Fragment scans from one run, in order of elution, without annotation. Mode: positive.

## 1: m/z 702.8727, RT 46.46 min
#ProductMz	abundance
158.9632	0.230
209.0508	0.027
216.9321	0.025
226.9518	1.000
227.9541	0.061
294.9391	0.186
333.2026	0.062
335.9923	0.027
361.2903	0.027
362.9280	0.334
363.9246	0.027
430.9160	0.073
431.9143	0.036
463.2933	0.027

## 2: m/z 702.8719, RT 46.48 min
#ProductMz	abundance
158.9652	0.173
226.9523	1.000
227.9555	0.036
294.9371	0.184
295.9478	0.028
319.2363	0.024
333.1981	0.073
335.2671	0.027
362.9268	0.262
401.1834	0.024
427.1225	0.028
430.9106	0.110
498.9077	0.031
590.2212	0.023

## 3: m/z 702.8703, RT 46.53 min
#ProductMz	abundance
90.9758	0.027
158.9646	0.298
226.9506	1.000
228.9545	0.030
294.9393	0.320
295.0015	0.022
295.9402	0.021
333.1999	0.068
334.2065	0.021
362.9285	0.253
364.9419	0.024
430.9203	0.058
502.0944	0.023
634.8708	0.020

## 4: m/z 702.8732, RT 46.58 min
#ProductMz	abundance
90.9741	0.053
158.9634	0.192
200.9507	0.025
226.9507	1.000
227.9560	0.080
228.9553	0.048
294.9373	0.145
295.9477	0.025
313.2734	0.026
333.2006	0.059
355.0778	0.038
362.9262	0.209
430.9075	0.057
431.8846	0.026

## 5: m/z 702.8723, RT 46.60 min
#ProductMz	abundance
90.9741	0.022
158.9650	0.135
159.9650	0.030
226.9503	1.000
227.9576	0.026
228.9618	0.028
294.9377	0.158
296.9412	0.034
333.2062	0.037
334.1992	0.033
362.9244	0.197
363.9373	0.030
430.9145	0.083
448.1208	0.026

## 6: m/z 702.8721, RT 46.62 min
#ProductMz	abundance
154.0626	0.021
158.9646	0.151
226.9094	0.023
226.9504	1.000
227.9494	0.026
244.9687	0.025
270.9760	0.026
294.9359	0.221
295.9405	0.022
333.1955	0.040
362.9245	0.217
363.9269	0.022
430.9118	0.077
437.1852	0.022

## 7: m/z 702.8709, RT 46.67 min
#ProductMz	abundance
158.9620	0.145
181.0855	0.020
225.9820	0.020
226.9511	1.000
227.9562	0.080
294.9407	0.161
333.1994	0.061
334.2052	0.035
335.2161	0.038
355.0588	0.026
362.9244	0.144
363.9309	0.041
430.9094	0.039
431.9156	0.030

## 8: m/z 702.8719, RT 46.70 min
#ProductMz	abundance
90.9745	0.031
158.9630	0.287
226.9512	1.000
227.9559	0.097
294.9370	0.234
295.9416	0.033
296.9509	0.031
333.2101	0.075
362.9277	0.243
364.9281	0.043
430.9085	0.062
498.8976	0.055
500.9180	0.033
659.2906	0.034

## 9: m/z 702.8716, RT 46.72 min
#ProductMz	abundance
158.9639	0.129
188.9532	0.022
226.8262	0.022
226.9509	1.000
227.9547	0.039
294.9395	0.137
333.2036	0.028
355.0748	0.029
356.0960	0.022
362.9250	0.215
363.9270	0.034
430.9135	0.053
498.9401	0.025
526.3506	0.022

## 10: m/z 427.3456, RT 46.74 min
#ProductMz	abundance
90.9772	0.042
149.0549	0.042
150.0421	0.073
158.9649	0.474
167.0576	0.046
226.9493	0.084
309.2778	0.048
311.2922	0.029
385.1635	0.044
427.3411	1.000

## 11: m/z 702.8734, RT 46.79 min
#ProductMz	abundance
158.9639	0.237
176.9756	0.025
191.1326	0.025
226.9521	1.000
227.9556	0.067
228.9585	0.025
270.9785	0.034
294.9380	0.170
333.1971	0.023
355.0615	0.053
362.9273	0.249
363.9400	0.044
430.9195	0.070
498.9009	0.050

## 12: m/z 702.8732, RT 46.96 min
#ProductMz	abundance
153.0507	0.025
158.9651	0.210
159.9682	0.021
226.9520	1.000
227.9536	0.095
294.9403	0.144
295.9397	0.035
299.0562	0.025
333.2006	0.039
362.9271	0.181
363.9287	0.045
425.0662	0.021
430.9177	0.082
498.9106	0.025

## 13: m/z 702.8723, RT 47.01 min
#ProductMz	abundance
90.9746	0.041
139.1410	0.027
141.1182	0.025
158.9627	0.261
222.1635	0.025
226.8079	0.026
226.9504	1.000
227.9527	0.034
249.1320	0.022
294.9394	0.167
333.1999	0.059
355.0633	0.036
362.9287	0.248
430.9128	0.039

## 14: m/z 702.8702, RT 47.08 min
#ProductMz	abundance
90.9773	0.043
109.9159	0.027
158.9631	0.197
226.9512	1.000
227.9538	0.067
294.9369	0.140
295.9404	0.025
333.2038	0.035
335.2339	0.064
362.9261	0.157
363.9237	0.041
369.3503	0.030
430.9123	0.032
462.3683	0.030

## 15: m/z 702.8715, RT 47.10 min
#ProductMz	abundance
158.9636	0.281
226.9524	1.000
227.9537	0.085
294.9414	0.193
328.2698	0.030
333.1985	0.069
334.2083	0.034
334.2358	0.042
335.2187	0.035
355.0881	0.030
362.9299	0.347
430.9174	0.153
431.7787	0.037
498.8989	0.044

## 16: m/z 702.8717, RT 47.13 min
#ProductMz	abundance
158.9634	0.200
161.0137	0.023
226.9510	1.000
227.9560	0.047
228.9576	0.035
294.9389	0.156
333.2068	0.086
335.2308	0.021
362.9278	0.188
367.0349	0.023
430.9165	0.069
437.1961	0.023
498.9134	0.028
521.3416	0.024

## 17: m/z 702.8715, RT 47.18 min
#ProductMz	abundance
51.0322	0.033
90.9754	0.026
158.9641	0.190
226.9507	1.000
227.9538	0.126
228.9648	0.039
268.2541	0.028
294.9387	0.214
296.9926	0.028
333.2050	0.108
335.2193	0.027
362.9275	0.229
363.9240	0.028
430.9120	0.095

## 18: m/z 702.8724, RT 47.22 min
#ProductMz	abundance
90.9744	0.037
158.9629	0.248
160.9674	0.023
226.9503	1.000
227.0376	0.027
227.9556	0.077
294.9376	0.233
295.9425	0.033
333.2027	0.073
351.2043	0.025
362.9252	0.126
363.9198	0.026
430.9125	0.096
433.0628	0.024

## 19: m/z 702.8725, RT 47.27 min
#ProductMz	abundance
158.9664	0.309
226.9532	1.000
227.9603	0.038
294.9442	0.183
295.9446	0.040
320.2101	0.027
333.2064	0.107
335.2121	0.027
362.9295	0.176
415.3573	0.027
430.9207	0.035
566.8883	0.035
569.3054	0.031
699.5613	0.030

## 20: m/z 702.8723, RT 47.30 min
#ProductMz	abundance
158.9643	0.131
158.9930	0.024
160.9622	0.028
181.0774	0.023
182.9848	0.028
226.9537	1.000
227.9563	0.033
228.9571	0.026
231.0772	0.028
294.9419	0.150
333.2027	0.050
362.9305	0.227
430.9205	0.085
659.3198	0.035

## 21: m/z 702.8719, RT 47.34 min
#ProductMz	abundance
156.9860	0.026
158.9672	0.315
226.9008	0.026
226.9541	1.000
227.9577	0.049
294.9440	0.153
311.2641	0.025
333.2071	0.071
362.9280	0.146
363.9382	0.038
367.2745	0.024
430.9184	0.090
437.7824	0.025
498.9117	0.024

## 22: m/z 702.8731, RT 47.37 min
#ProductMz	abundance
158.9663	0.257
159.9785	0.033
226.9541	1.000
227.9614	0.109
228.9595	0.061
271.9793	0.028
294.9435	0.242
298.9214	0.029
333.2036	0.040
362.9306	0.110
363.9351	0.038
430.9206	0.080
498.8984	0.054
701.2136	0.030

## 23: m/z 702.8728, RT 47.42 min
#ProductMz	abundance
90.9699	0.045
113.0632	0.023
158.9652	0.178
226.9518	1.000
227.9555	0.066
228.9583	0.026
229.9943	0.020
294.9393	0.195
333.2042	0.032
334.2065	0.034
335.2128	0.022
362.9292	0.171
363.9267	0.025
430.9111	0.090

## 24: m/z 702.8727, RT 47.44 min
#ProductMz	abundance
158.9626	0.225
159.9706	0.067
226.9505	1.000
227.9531	0.162
262.2518	0.037
294.9373	0.263
295.9362	0.045
333.1998	0.068
362.9239	0.195
363.9303	0.035
364.9236	0.030
430.9094	0.075
632.4615	0.032
663.5734	0.031

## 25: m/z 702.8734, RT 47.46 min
#ProductMz	abundance
90.9729	0.032
158.9629	0.314
168.1545	0.031
226.9509	1.000
227.9529	0.056
228.9631	0.057
292.9510	0.035
294.9367	0.196
333.1978	0.056
362.9275	0.198
363.9273	0.034
430.9093	0.077
430.9828	0.056
499.9199	0.034

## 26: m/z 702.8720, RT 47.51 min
#ProductMz	abundance
158.9641	0.142
226.9499	1.000
227.9538	0.065
294.9374	0.154
295.9437	0.037
333.2061	0.047
362.9233	0.208
363.9361	0.033
379.2538	0.023
430.9067	0.072

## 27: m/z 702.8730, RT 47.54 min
#ProductMz	abundance
90.9727	0.022
158.9626	0.152
226.9499	1.000
227.9540	0.074
228.9554	0.026
294.9373	0.192
333.2000	0.054
339.3001	0.022
362.9247	0.182
363.9218	0.029
364.9364	0.025
430.9128	0.066
566.8860	0.028
700.6602	0.028

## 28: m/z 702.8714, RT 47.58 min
#ProductMz	abundance
158.9624	0.159
188.1744	0.023
226.9496	1.000
227.9492	0.065
270.9725	0.024
294.9402	0.229
295.9492	0.024
333.2025	0.066
334.2168	0.033
336.2123	0.023
362.9222	0.151
363.9230	0.043
430.9103	0.058
498.8998	0.034

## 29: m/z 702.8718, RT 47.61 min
#ProductMz	abundance
90.9763	0.047
155.1825	0.025
158.9622	0.180
159.9597	0.025
226.9504	1.000
227.9559	0.056
228.9558	0.025
294.9396	0.234
333.2051	0.038
335.2126	0.042
362.9276	0.287
430.9155	0.086
431.9167	0.026
665.1221	0.029

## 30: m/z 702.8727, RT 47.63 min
#ProductMz	abundance
90.9749	0.052
158.9631	0.226
226.9508	1.000
227.9574	0.064
255.0127	0.040
294.9370	0.230
333.2017	0.060
334.2042	0.042
335.2141	0.033
362.9249	0.230
363.9314	0.030
430.9141	0.112
498.8995	0.031
566.9031	0.041

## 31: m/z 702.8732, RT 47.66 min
#ProductMz	abundance
134.9994	0.027
158.9622	0.207
226.9501	1.000
227.9553	0.070
228.9529	0.042
242.9251	0.027
268.0022	0.027
294.9378	0.186
295.9429	0.046
333.1996	0.043
362.9232	0.121
363.9365	0.052
430.9139	0.092
498.8942	0.037

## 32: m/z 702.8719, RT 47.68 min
#ProductMz	abundance
158.9628	0.221
226.9510	1.000
227.9520	0.052
228.9571	0.044
294.9361	0.247
333.1982	0.025
336.2233	0.021
362.9248	0.286
363.9296	0.047
364.9290	0.038
430.9107	0.086
461.3705	0.027
499.3827	0.023
659.3249	0.024

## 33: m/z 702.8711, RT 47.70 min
#ProductMz	abundance
133.0887	0.026
158.9649	0.191
159.9672	0.022
226.9505	1.000
227.9534	0.040
242.9252	0.023
294.9387	0.175
334.2057	0.035
335.2095	0.036
362.9260	0.210
430.9132	0.092
570.8680	0.021

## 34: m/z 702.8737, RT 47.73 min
#ProductMz	abundance
133.0844	0.022
158.9653	0.145
160.9676	0.022
207.0938	0.022
221.1155	0.025
226.9513	1.000
294.9384	0.165
295.1717	0.023
333.1971	0.061
362.9225	0.220
363.9391	0.075
430.9058	0.062
499.8771	0.023
659.2629	0.027

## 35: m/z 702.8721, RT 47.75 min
#ProductMz	abundance
158.9643	0.220
226.9513	1.000
227.9581	0.041
294.9396	0.214
295.2309	0.025
295.9512	0.034
296.9759	0.027
333.1995	0.055
334.2144	0.042
362.9266	0.229
430.9169	0.072
431.9152	0.025
498.9066	0.024
500.9109	0.033

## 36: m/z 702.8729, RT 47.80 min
#ProductMz	abundance
90.9797	0.025
158.9647	0.236
226.9527	1.000
227.9581	0.038
229.9650	0.022
294.9411	0.156
297.0834	0.024
333.2045	0.042
335.2103	0.024
362.9273	0.213
363.9178	0.028
364.9353	0.031
430.9147	0.130
621.3915	0.024

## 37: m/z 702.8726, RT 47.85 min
#ProductMz	abundance
90.9780	0.039
158.9632	0.148
159.9653	0.025
176.9781	0.028
195.2142	0.024
226.9131	0.021
226.9510	1.000
227.9529	0.064
294.9370	0.208
313.2739	0.024
333.2083	0.043
362.9281	0.144
364.9275	0.027
430.9109	0.039

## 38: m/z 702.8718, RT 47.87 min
#ProductMz	abundance
158.0817	0.021
158.9630	0.134
186.1262	0.027
226.9501	1.000
227.9555	0.047
228.9537	0.028
294.9388	0.187
295.9448	0.044
333.2054	0.028
334.2043	0.030
362.9262	0.112
363.9290	0.033
430.9139	0.094
448.3182	0.023

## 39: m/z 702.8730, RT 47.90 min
#ProductMz	abundance
127.1488	0.023
158.9630	0.171
225.0440	0.022
226.9506	1.000
227.9558	0.040
294.9373	0.184
296.9432	0.040
297.0014	0.027
333.2011	0.092
362.9260	0.231
363.9365	0.030
364.9328	0.022
430.9110	0.078
498.9107	0.064

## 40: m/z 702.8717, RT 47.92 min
#ProductMz	abundance
90.9827	0.020
106.9486	0.020
158.9627	0.150
226.9501	1.000
227.9528	0.043
263.2454	0.022
294.9373	0.223
333.2025	0.040
334.1937	0.040
362.9269	0.132
363.9243	0.021
430.9109	0.085
431.9174	0.024

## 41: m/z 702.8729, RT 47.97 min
#ProductMz	abundance
158.9639	0.112
161.0186	0.023
226.9520	1.000
227.9534	0.040
228.9519	0.031
294.9391	0.139
333.2056	0.045
334.2028	0.026
362.9244	0.249
363.9286	0.027
430.9107	0.081
437.0295	0.022
498.8923	0.021
499.9084	0.025

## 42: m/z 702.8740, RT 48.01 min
#ProductMz	abundance
90.9752	0.036
158.9642	0.166
226.9509	1.000
227.9554	0.044
228.9550	0.030
294.9370	0.147
362.9253	0.091
430.9148	0.049

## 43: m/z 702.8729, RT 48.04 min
#ProductMz	abundance
111.0925	0.020
158.9657	0.181
226.9510	1.000
227.9519	0.055
228.9511	0.031
294.9375	0.224
295.9410	0.028
333.2031	0.066
335.2137	0.039
362.9264	0.203
363.9362	0.021
430.9108	0.039

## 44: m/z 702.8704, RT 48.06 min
#ProductMz	abundance
158.9646	0.198
226.9522	1.000
227.9564	0.036
228.9454	0.023
228.9664	0.041
234.1953	0.023
294.9376	0.161
333.1474	0.023
333.2056	0.036
334.2091	0.044
362.9258	0.170
430.9063	0.072
431.9164	0.029
569.3085	0.023

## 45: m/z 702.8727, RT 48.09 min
#ProductMz	abundance
158.9639	0.214
226.9510	1.000
227.9512	0.045
228.9579	0.031
294.9408	0.202
333.1988	0.035
334.1902	0.040
362.9282	0.227
363.9387	0.058
430.9135	0.073
431.9234	0.035
432.9116	0.028
461.3177	0.026
498.9034	0.043

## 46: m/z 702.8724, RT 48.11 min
#ProductMz	abundance
90.9774	0.049
158.9637	0.179
167.0592	0.026
226.9523	1.000
227.9532	0.095
228.9593	0.038
294.9389	0.252
295.9406	0.062
333.2081	0.093
334.2101	0.033
362.9301	0.192
363.9415	0.032
373.1169	0.029
430.9159	0.072

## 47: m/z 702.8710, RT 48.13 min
#ProductMz	abundance
90.9802	0.031
158.9656	0.238
226.9520	1.000
227.9537	0.033
294.9405	0.227
295.9406	0.053
333.2038	0.059
335.2261	0.025
337.2255	0.025
362.9271	0.254
363.9363	0.029
430.9156	0.130
498.9008	0.029
659.2770	0.036

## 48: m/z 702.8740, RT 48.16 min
#ProductMz	abundance
115.0765	0.022
158.9662	0.146
226.9521	1.000
227.9571	0.051
228.9566	0.035
294.9416	0.189
333.2045	0.064
334.2090	0.041
335.2167	0.034
362.9292	0.122
363.9319	0.049
430.9142	0.052
467.8112	0.024
498.9000	0.035

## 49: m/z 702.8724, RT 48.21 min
#ProductMz	abundance
135.0766	0.020
158.9654	0.145
226.9522	1.000
227.9483	0.032
294.9399	0.178
333.2047	0.026
362.9279	0.188
363.9242	0.038
371.1149	0.020
430.9167	0.077

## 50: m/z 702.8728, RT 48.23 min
#ProductMz	abundance
156.9922	0.024
158.9624	0.218
226.9526	1.000
227.9582	0.036
228.9593	0.027
287.0346	0.024
294.9391	0.205
333.2051	0.035
334.2123	0.030
335.2196	0.037
362.9273	0.202
430.9143	0.108
498.9055	0.039
699.6710	0.027

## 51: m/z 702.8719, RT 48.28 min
#ProductMz	abundance
158.9642	0.102
226.9517	1.000
227.9544	0.030
244.9689	0.040
294.9393	0.172
307.3027	0.020
313.1759	0.024
333.2039	0.072
334.2233	0.035
362.9278	0.209
430.9137	0.133
453.2388	0.020
498.8967	0.025
566.8798	0.026

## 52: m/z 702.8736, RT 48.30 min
#ProductMz	abundance
158.9631	0.121
159.9730	0.020
191.0199	0.021
226.9509	1.000
227.9543	0.046
294.9398	0.116
295.9498	0.054
296.9424	0.024
333.2029	0.028
334.2141	0.031
362.9274	0.106
430.9148	0.055
562.4028	0.020

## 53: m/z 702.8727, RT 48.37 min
#ProductMz	abundance
90.9783	0.024
158.9657	0.254
210.1128	0.023
226.9508	1.000
227.9539	0.051
228.9643	0.035
294.9380	0.156
333.2036	0.059
334.2082	0.033
362.9280	0.193
430.9155	0.130
555.4135	0.023
635.4620	0.023
657.6141	0.022

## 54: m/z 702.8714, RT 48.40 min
#ProductMz	abundance
90.9768	0.049
158.9647	0.160
217.1249	0.022
226.9505	1.000
227.9547	0.076
294.9385	0.214
333.2013	0.043
362.9265	0.189
363.9279	0.033
430.9150	0.074
498.8971	0.034

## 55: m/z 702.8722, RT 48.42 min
#ProductMz	abundance
128.9603	0.025
158.9639	0.285
177.1153	0.031
226.9500	1.000
227.9560	0.044
294.9373	0.195
295.9543	0.027
312.1551	0.029
333.2029	0.084
334.2118	0.032
362.9259	0.234
430.9137	0.078
498.8923	0.027
578.3423	0.027

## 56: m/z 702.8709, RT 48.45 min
#ProductMz	abundance
90.9767	0.023
117.0850	0.023
158.9628	0.186
226.9503	1.000
227.9509	0.058
228.9573	0.034
243.1666	0.024
294.9376	0.196
333.1993	0.045
334.2013	0.028
362.9233	0.300
430.9150	0.063
431.8981	0.024
632.4216	0.024

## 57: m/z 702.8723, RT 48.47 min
#ProductMz	abundance
90.9723	0.055
158.9624	0.257
173.0891	0.028
226.9487	1.000
227.9538	0.046
228.9635	0.032
294.9383	0.210
295.9393	0.027
296.9907	0.028
333.2049	0.042
362.9259	0.251
430.9174	0.038
431.9224	0.028
498.8979	0.042

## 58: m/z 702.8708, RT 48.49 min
#ProductMz	abundance
90.9742	0.042
158.9628	0.180
172.1123	0.027
226.9502	1.000
227.9603	0.071
228.9542	0.039
229.8418	0.025
292.9443	0.027
294.9375	0.207
333.2020	0.066
335.2175	0.025
362.9250	0.189
363.9307	0.028
430.9110	0.066

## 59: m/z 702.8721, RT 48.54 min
#ProductMz	abundance
158.9624	0.150
226.9507	1.000
227.9519	0.059
252.1786	0.024
294.9386	0.224
333.2009	0.050
334.2007	0.035
362.9274	0.176
363.9297	0.042
367.1543	0.023
430.9105	0.056
431.9124	0.027
498.9100	0.049
566.8745	0.026

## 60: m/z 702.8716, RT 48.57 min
#ProductMz	abundance
158.9634	0.262
181.1976	0.032
226.9508	1.000
227.9551	0.050
228.9578	0.039
294.9361	0.291
296.0940	0.033
333.2026	0.069
334.2023	0.069
335.2468	0.032
362.9245	0.306
364.9365	0.039
381.3206	0.043
430.9049	0.052

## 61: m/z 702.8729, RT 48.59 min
#ProductMz	abundance
158.9631	0.249
211.0117	0.024
226.9503	1.000
227.9518	0.034
228.9511	0.035
293.2066	0.022
294.9381	0.278
296.9364	0.033
333.1976	0.050
362.9243	0.199
430.9105	0.070
498.9038	0.024
570.8440	0.022
633.1627	0.026

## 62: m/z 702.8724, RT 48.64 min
#ProductMz	abundance
109.1021	0.028
158.9635	0.208
226.9514	1.000
227.9553	0.060
294.9368	0.149
333.2023	0.096
334.2001	0.025
339.2792	0.027
362.9260	0.355
377.2612	0.031
430.9148	0.112
498.9054	0.050
565.2983	0.025
701.3416	0.025

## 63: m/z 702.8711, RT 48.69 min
#ProductMz	abundance
90.9774	0.023
158.9644	0.247
195.7763	0.033
220.8149	0.023
226.9514	1.000
227.9513	0.077
228.9568	0.023
294.9413	0.236
295.9470	0.044
333.2015	0.060
335.2236	0.029
362.9270	0.176
430.9144	0.060
565.5704	0.026

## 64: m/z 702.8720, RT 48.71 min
#ProductMz	abundance
158.9645	0.152
176.9760	0.027
226.9518	1.000
227.9534	0.030
228.9574	0.031
233.2382	0.031
294.9381	0.158
295.9312	0.028
332.9230	0.024
333.2052	0.032
362.9290	0.161
363.9353	0.029
430.9152	0.035
665.5573	0.028

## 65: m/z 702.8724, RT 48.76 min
#ProductMz	abundance
158.9635	0.151
176.9756	0.031
213.0017	0.023
226.9515	1.000
227.9572	0.040
234.1588	0.022
294.9379	0.152
333.2054	0.059
362.9282	0.126
364.9435	0.025
429.3356	0.025
430.9131	0.057
493.3336	0.023
498.8918	0.024

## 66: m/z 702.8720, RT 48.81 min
#ProductMz	abundance
158.9634	0.124
165.0139	0.022
226.9506	1.000
227.9541	0.057
228.9468	0.027
242.9226	0.021
294.9384	0.174
295.9306	0.021
333.2014	0.025
362.9268	0.171
430.9178	0.039
498.9002	0.028

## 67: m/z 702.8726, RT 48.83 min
#ProductMz	abundance
90.9790	0.041
158.9622	0.265
159.9677	0.041
200.9536	0.034
226.8619	0.033
226.9510	1.000
227.9534	0.037
228.9563	0.046
294.9382	0.256
333.1996	0.090
362.9251	0.237
363.9247	0.038
430.9155	0.103
569.3832	0.033

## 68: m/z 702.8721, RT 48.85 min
#ProductMz	abundance
90.9740	0.030
158.9632	0.142
226.9508	1.000
227.9538	0.052
228.9533	0.039
294.9405	0.207
298.0175	0.024
333.2028	0.037
362.9262	0.205
363.9328	0.022
430.9146	0.055
498.9126	0.031

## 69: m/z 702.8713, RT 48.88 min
#ProductMz	abundance
90.9749	0.024
158.9634	0.151
226.9509	1.000
227.9552	0.056
228.9518	0.033
294.9372	0.237
295.9513	0.030
333.1941	0.047
334.2073	0.061
362.9259	0.168
430.9117	0.060
498.8953	0.031
564.5636	0.023
569.3106	0.025

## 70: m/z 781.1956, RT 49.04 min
#ProductMz	abundance
149.0376	0.044
223.0629	0.164
224.0672	0.055
225.0664	0.068
226.9457	0.046
297.0844	0.062
355.0711	0.099
356.0690	0.055
371.1021	0.047
393.2930	0.100
394.3017	0.066
431.0810	0.069
647.5674	0.049
781.1888	1.000

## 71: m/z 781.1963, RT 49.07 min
#ProductMz	abundance
226.9496	0.083
282.0560	0.086
355.0704	0.139
356.0680	0.096
357.0711	0.068
362.9251	0.066
371.1009	0.056
378.8836	0.053
393.2956	0.064
413.2574	0.102
431.0798	0.053
443.2397	0.061
765.2948	0.040
781.1881	1.000

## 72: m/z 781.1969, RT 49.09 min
#ProductMz	abundance
224.0639	0.041
225.0471	0.046
225.0675	0.044
226.9529	0.064
298.0836	0.046
355.0701	0.067
356.0706	0.101
357.0740	0.045
358.0741	0.049
373.1013	0.064
393.2964	0.072
413.2685	0.059
414.3018	0.036
781.1891	1.000

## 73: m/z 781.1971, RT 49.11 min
#ProductMz	abundance
223.0652	0.057
226.9553	0.046
299.0576	0.040
299.0813	0.052
355.0725	0.049
356.0741	0.071
357.0730	0.074
360.0312	0.042
362.9290	0.036
372.1221	0.029
374.0965	0.046
393.2998	0.048
430.0924	0.031
781.1956	1.000

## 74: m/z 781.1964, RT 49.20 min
#ProductMz	abundance
149.0441	0.426
224.0576	0.394
299.0620	0.862
301.0577	0.436
355.0720	1.000
356.0688	0.574
357.0685	0.734
362.9204	0.436
371.0981	0.553
372.1061	0.862
373.1010	0.670
393.2931	0.553
413.2669	0.447
429.0816	0.372

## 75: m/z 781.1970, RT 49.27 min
#ProductMz	abundance
223.0657	0.304
224.0620	0.261
226.9516	0.311
281.0427	0.224
299.0554	0.317
355.0664	0.963
356.0691	0.478
357.0673	1.000
358.0699	0.416
371.0933	0.422
372.1016	0.702
373.0966	0.385
393.2960	0.404
431.0822	0.336

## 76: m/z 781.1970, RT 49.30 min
#ProductMz	abundance
223.0643	0.029
299.0609	0.020
300.0592	0.019
301.0589	0.018
355.0642	0.035
356.0697	0.032
357.0686	0.044
358.0649	0.021
372.0989	0.026
373.0971	0.026
393.2937	0.017
445.1207	0.018
447.1160	0.018
781.1861	1.000

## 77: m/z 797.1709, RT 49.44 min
#ProductMz	abundance
164.0090	0.046
184.0760	0.150
226.9551	0.100
256.9590	0.068
285.0363	0.061
359.0532	0.071
392.9043	0.068
430.9159	0.064
467.1048	0.071
521.4069	0.068
541.1204	0.089
659.6081	0.061
797.1616	1.000

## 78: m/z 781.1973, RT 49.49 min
#ProductMz	abundance
223.0630	0.017
282.0538	0.012
297.0846	0.017
299.0684	0.023
355.0739	0.039
356.0748	0.022
357.0717	0.017
358.0694	0.014
371.1029	0.015
372.1049	0.022
373.1015	0.024
430.0940	0.019
431.0918	0.018
781.1929	1.000

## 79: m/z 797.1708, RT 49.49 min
#ProductMz	abundance
226.9503	0.047
285.0457	0.072
353.0731	0.069
359.0583	0.289
467.1064	0.054
526.3041	0.097
556.8650	0.076
617.4178	0.079
659.6057	0.076
737.5457	0.094
738.5845	0.065
797.1676	1.000

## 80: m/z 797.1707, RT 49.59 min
#ProductMz	abundance
184.0637	0.091
210.7913	0.111
222.0257	0.091
226.9512	0.115
256.9582	0.083
285.0354	0.079
289.0870	0.087
359.0639	0.123
467.1055	0.063
541.1472	0.063
794.5416	0.056
795.4594	0.079
797.1658	1.000

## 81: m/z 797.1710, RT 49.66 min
#ProductMz	abundance
164.0049	0.067
184.0681	0.063
209.9489	0.067
226.9545	0.074
341.2357	0.088
359.0548	0.084
467.0978	0.095
506.2528	0.074
541.1185	0.070
551.2563	0.091
625.5306	0.077
737.5312	0.056
738.5306	0.091
797.1706	1.000

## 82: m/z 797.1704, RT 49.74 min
#ProductMz	abundance
125.0952	0.089
158.9626	0.093
184.0767	0.102
239.1328	0.081
356.1909	0.085
396.8978	0.106
447.8916	0.081
467.1057	0.093
488.8928	0.102
592.6055	0.102
737.5417	0.106
753.5383	0.093
794.4597	0.106
797.1677	1.000

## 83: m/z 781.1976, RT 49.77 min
#ProductMz	abundance
223.0652	0.017
226.9534	0.014
281.0520	0.014
298.0863	0.016
300.0639	0.020
355.0721	0.015
356.0739	0.021
357.0663	0.016
361.0221	0.015
362.9310	0.015
371.0995	0.029
373.0972	0.023
431.0918	0.013
781.1896	1.000

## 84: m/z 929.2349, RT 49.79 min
#ProductMz	abundance
158.9675	0.070
226.9511	0.088
299.0648	0.055
355.0720	0.096
357.0623	0.109
362.9287	0.059
371.1048	0.117
372.1027	0.141
373.1009	0.109
429.0961	0.133
430.0862	0.066
447.1206	0.078
507.0753	0.068
929.2269	1.000

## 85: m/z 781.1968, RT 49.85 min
#ProductMz	abundance
158.9586	0.023
223.0642	0.028
226.9541	0.046
281.0588	0.020
294.9345	0.027
356.0540	0.022
357.0676	0.034
362.9258	0.025
373.0848	0.023
393.2946	0.025
429.0903	0.022
430.9156	0.024
431.0800	0.043
781.1871	1.000

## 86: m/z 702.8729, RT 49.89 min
#ProductMz	abundance
90.9758	0.026
158.9645	0.181
226.9513	1.000
227.9533	0.064
228.9550	0.020
294.9393	0.219
333.2057	0.020
362.9263	0.208
430.9173	0.026

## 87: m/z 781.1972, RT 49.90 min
#ProductMz	abundance
208.0279	0.426
226.9529	1.000
265.9521	0.463
299.0576	0.630
310.9109	0.426
355.0703	0.815
356.0685	0.500
358.0653	0.778
373.1058	0.500
393.3008	0.555
430.0874	0.611
431.0821	0.481
498.9197	0.444
779.0308	0.463

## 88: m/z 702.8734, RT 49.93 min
#ProductMz	abundance
158.9648	0.144
226.9510	1.000
227.9566	0.046
228.9536	0.024
294.9396	0.191
333.2122	0.029
362.9249	0.093
363.9280	0.039
430.9118	0.088
498.9015	0.027

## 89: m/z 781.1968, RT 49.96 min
#ProductMz	abundance
116.0828	0.058
158.9633	0.062
226.9525	0.165
227.9623	0.076
243.9774	0.051
268.9803	0.053
357.0756	0.062
373.0801	0.051
382.1259	0.060
393.3008	0.062
498.8837	0.053
503.1143	0.053
646.5482	0.053
781.1883	1.000

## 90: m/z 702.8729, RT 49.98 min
#ProductMz	abundance
158.9649	0.242
226.9510	1.000
227.9542	0.033
294.9391	0.178
295.9390	0.023
362.9252	0.203
430.9109	0.106
498.9027	0.021

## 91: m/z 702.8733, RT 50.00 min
#ProductMz	abundance
90.9751	0.021
158.9636	0.212
226.9502	1.000
227.9533	0.040
228.9580	0.022
294.9380	0.227
362.9247	0.124
430.9128	0.075
432.9126	0.020
498.8964	0.022

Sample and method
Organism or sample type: Pseudomonas aeruginosa
Mass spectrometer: maXis
Study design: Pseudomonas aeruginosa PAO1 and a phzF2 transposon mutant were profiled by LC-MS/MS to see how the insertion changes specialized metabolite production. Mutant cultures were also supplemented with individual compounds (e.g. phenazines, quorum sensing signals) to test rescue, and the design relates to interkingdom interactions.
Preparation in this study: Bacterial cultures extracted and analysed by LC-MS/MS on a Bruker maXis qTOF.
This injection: genotype: phzF2 transposon insertion mutant; treatment: pyocyanin; strain: PAO1 phzF2 transposon mutant
Title: Paeruginosa PAO1 - PhzF2 metabolomics
Accession: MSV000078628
